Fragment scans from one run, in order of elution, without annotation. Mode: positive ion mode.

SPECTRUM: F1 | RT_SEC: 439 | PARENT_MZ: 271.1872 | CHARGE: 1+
#m/z (Th),Relative intensity
271.187,100.0
240.231,4.3
211.111,2.4
211.147,1.8
243.136,1.6
243.099,1.6
211.074,1.5
253.120,1.5
225.126,1.2
197.131,1.2
229.120,1.1
183.115,1.1
253.158,1.0
239.104,1.0
187.111,1.0
197.095,0.9
243.172,0.8
201.090,0.8

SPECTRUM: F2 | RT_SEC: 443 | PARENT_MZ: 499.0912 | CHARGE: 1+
#m/z (Th),Relative intensity
287.200,100.0
159.116,99.7
479.999,97.4
89.041,95.7
157.101,77.2
117.069,67.5
93.069,64.7
279.337,61.1
104.106,60.2
481.175,59.1
129.069,58.1
145.100,48.8
131.084,44.4
455.195,43.5
215.074,43.2
88.096,41.9
79.053,41.7
337.220,41.3

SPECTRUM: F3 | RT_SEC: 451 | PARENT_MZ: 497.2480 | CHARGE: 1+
#m/z (Th),Relative intensity
497.249,100.0
417.280,61.6
367.110,45.8
418.283,8.9
368.113,4.0
355.243,3.6
211.147,3.2
479.240,2.8
323.085,2.0
169.096,2.0
399.269,2.0
117.065,1.7
157.097,1.7
143.081,1.6
145.096,1.5
177.086,1.5
131.081,1.3
133.097,1.3

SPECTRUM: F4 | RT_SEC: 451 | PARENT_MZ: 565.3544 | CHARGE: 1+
#m/z (Th),Relative intensity
565.348,100.0
533.197,5.1
151.074,4.3
135.079,4.3
361.123,4.0
221.076,3.9
547.341,3.4
169.085,3.3
149.095,3.3
181.084,3.1
109.064,2.5
217.082,2.5
107.085,2.4
211.109,2.4
316.744,2.3
177.092,2.2
57.899,2.2
521.238,2.2

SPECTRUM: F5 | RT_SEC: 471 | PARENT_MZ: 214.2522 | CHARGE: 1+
#m/z (Th),Relative intensity
214.252,100.0
211.053,0.9

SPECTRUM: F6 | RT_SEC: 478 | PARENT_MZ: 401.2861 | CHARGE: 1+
#m/z (Th),Relative intensity
401.285,100.0
400.283,12.5
401.192,4.7
401.154,2.4
401.248,1.5
401.379,0.6

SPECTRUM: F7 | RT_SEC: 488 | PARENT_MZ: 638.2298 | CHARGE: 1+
#m/z (Th),Relative intensity
184.073,100.0
104.106,40.6
510.357,22.6
141.852,11.7
89.032,6.9
110.930,6.0
260.729,5.5
150.924,5.2
65.094,5.2

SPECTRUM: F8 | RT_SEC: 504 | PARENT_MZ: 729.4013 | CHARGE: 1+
#m/z (Th),Relative intensity
729.400,100.0
156.102,4.7
81.044,4.5
124.866,2.5
231.137,2.0
603.019,2.0
653.274,1.9
162.004,1.9
157.100,1.9
140.006,1.8
432.527,1.8
121.993,1.8
244.215,1.7
214.770,1.7
94.089,1.6
94.904,1.5

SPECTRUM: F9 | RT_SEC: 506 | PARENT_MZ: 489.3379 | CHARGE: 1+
#m/z (Th),Relative intensity
489.343,100.0
421.340,8.3
457.180,6.4
445.214,5.6
353.277,4.8
147.115,4.5
471.233,4.4
121.101,4.4
135.079,4.3
479.996,4.2
151.075,4.1
415.174,3.9
229.120,3.9
95.085,3.8
173.095,3.8
175.075,3.7
145.101,3.7
379.190,3.6

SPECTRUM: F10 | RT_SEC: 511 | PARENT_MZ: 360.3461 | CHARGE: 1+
#m/z (Th),Relative intensity
360.345,100.0
328.156,1.0
300.158,0.7

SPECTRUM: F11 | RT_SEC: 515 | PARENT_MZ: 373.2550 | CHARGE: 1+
#m/z (Th),Relative intensity
373.254,100.0
341.174,2.1
313.144,1.8
313.180,1.7
355.189,1.6
313.107,1.4
341.139,1.2
281.153,1.2
295.166,1.1
299.164,1.0
295.134,0.9
355.226,0.8
327.195,0.8
299.128,0.8
267.138,0.8
253.123,0.7
225.128,0.7
323.164,0.7

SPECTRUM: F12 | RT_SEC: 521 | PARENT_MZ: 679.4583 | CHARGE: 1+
#m/z (Th),Relative intensity
679.455,100.0
679.599,1.7
679.550,1.5
679.665,1.1

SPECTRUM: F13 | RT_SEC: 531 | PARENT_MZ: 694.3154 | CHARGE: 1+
#m/z (Th),Relative intensity
548.391,100.0
566.401,83.6
694.308,40.7
170.116,32.9
324.215,30.2
296.221,14.9
676.305,10.8
478.350,10.8
210.147,10.1
530.376,8.2
452.122,5.6
60.932,5.4
306.203,5.0
460.337,4.8
278.209,4.7
365.265,4.6
121.100,4.2
216.253,4.0

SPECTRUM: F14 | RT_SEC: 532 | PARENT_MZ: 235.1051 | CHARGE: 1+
#m/z (Th),Relative intensity
235.105,100.0
151.038,56.4
111.053,21.6
152.041,2.5

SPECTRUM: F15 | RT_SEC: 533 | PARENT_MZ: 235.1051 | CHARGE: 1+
#m/z (Th),Relative intensity
235.105,100.0
151.038,46.9
111.053,17.3
152.041,1.6

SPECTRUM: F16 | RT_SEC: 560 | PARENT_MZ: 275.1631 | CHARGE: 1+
#m/z (Th),Relative intensity
275.162,100.0
275.078,18.3
274.076,12.5
275.142,7.0
275.105,5.7
275.197,3.0
275.220,0.6
275.232,0.5

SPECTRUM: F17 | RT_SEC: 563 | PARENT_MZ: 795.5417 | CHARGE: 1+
#m/z (Th),Relative intensity
795.538,100.0
184.072,1.9
333.075,0.9
89.092,0.8
270.879,0.7
531.403,0.7
96.076,0.7
116.043,0.7
290.948,0.6
153.097,0.6
81.063,0.6
491.211,0.6
517.207,0.6
180.182,0.6
767.541,0.6
424.866,0.6
68.906,0.6
123.125,0.5

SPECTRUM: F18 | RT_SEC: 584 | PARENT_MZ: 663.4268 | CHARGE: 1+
#m/z (Th),Relative intensity
663.425,100.0
184.072,2.9
661.447,0.9

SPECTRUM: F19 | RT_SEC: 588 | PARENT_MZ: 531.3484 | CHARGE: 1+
#m/z (Th),Relative intensity
531.354,100.0
59.038,6.1
317.209,3.5
343.188,3.5
499.224,1.9
59.035,1.6
496.397,1.3
391.156,1.3
331.237,0.9
59.041,0.8
169.025,0.8
527.990,0.8
124.999,0.7
89.059,0.7
435.230,0.7
457.289,0.7
132.832,0.5
500.216,0.5

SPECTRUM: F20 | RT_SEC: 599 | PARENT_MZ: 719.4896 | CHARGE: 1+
#m/z (Th),Relative intensity
719.487,100.0
79.942,4.7
80.054,3.0
184.072,0.9
124.999,0.8
169.025,0.8
537.505,0.6

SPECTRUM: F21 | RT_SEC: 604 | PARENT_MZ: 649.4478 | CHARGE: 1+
#m/z (Th),Relative intensity
649.446,100.0
649.581,2.7
649.539,2.2
649.640,1.7
649.310,0.7
649.698,0.5

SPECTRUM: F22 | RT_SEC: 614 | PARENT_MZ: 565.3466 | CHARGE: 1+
#m/z (Th),Relative intensity
453.220,100.0
373.254,72.2
565.346,55.7
323.085,35.7
454.223,17.8
374.257,12.7
324.089,3.2
355.244,2.1
311.218,1.9
341.094,1.6

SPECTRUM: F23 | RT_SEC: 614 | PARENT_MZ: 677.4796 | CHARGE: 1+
#m/z (Th),Relative intensity
677.477,100.0
677.572,2.0
677.620,2.0
677.684,1.2

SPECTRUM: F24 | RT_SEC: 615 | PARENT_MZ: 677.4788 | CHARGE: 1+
#m/z (Th),Relative intensity
677.477,100.0
677.621,2.6
677.574,2.4
677.685,1.5

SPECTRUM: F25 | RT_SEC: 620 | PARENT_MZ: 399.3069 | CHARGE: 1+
#m/z (Th),Relative intensity
399.310,100.0
199.071,0.6
117.053,0.5
367.194,0.5

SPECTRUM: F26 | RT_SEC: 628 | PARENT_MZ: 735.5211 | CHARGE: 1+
#m/z (Th),Relative intensity
735.518,100.0
81.946,0.6

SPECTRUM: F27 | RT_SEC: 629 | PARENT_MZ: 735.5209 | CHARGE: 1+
#m/z (Th),Relative intensity
735.517,100.0
735.630,3.5
735.679,3.1
735.752,1.6
735.356,0.8
735.820,0.6

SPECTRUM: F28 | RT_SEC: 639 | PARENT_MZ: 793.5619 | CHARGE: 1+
#m/z (Th),Relative intensity
793.560,100.0
793.684,3.8
793.743,3.6
793.821,1.6
793.898,0.7

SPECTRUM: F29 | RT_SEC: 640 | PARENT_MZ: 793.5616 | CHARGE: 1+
#m/z (Th),Relative intensity
793.559,100.0
793.742,3.3
793.684,2.8
793.822,1.4

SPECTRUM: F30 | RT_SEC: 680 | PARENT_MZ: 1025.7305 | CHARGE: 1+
#m/z (Th),Relative intensity
1025.725,100.0
113.968,5.1
114.079,3.0
584.353,1.1
517.410,1.0
865.894,0.9
105.138,0.9
992.348,0.9
648.361,0.9
879.149,0.9
1021.435,0.9
916.857,0.8
718.272,0.8
320.048,0.8
50.978,0.8
169.837,0.8
330.033,0.8
293.080,0.7

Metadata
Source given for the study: environmental samples
Instrument: LTQ Orbitrap Elite
Material: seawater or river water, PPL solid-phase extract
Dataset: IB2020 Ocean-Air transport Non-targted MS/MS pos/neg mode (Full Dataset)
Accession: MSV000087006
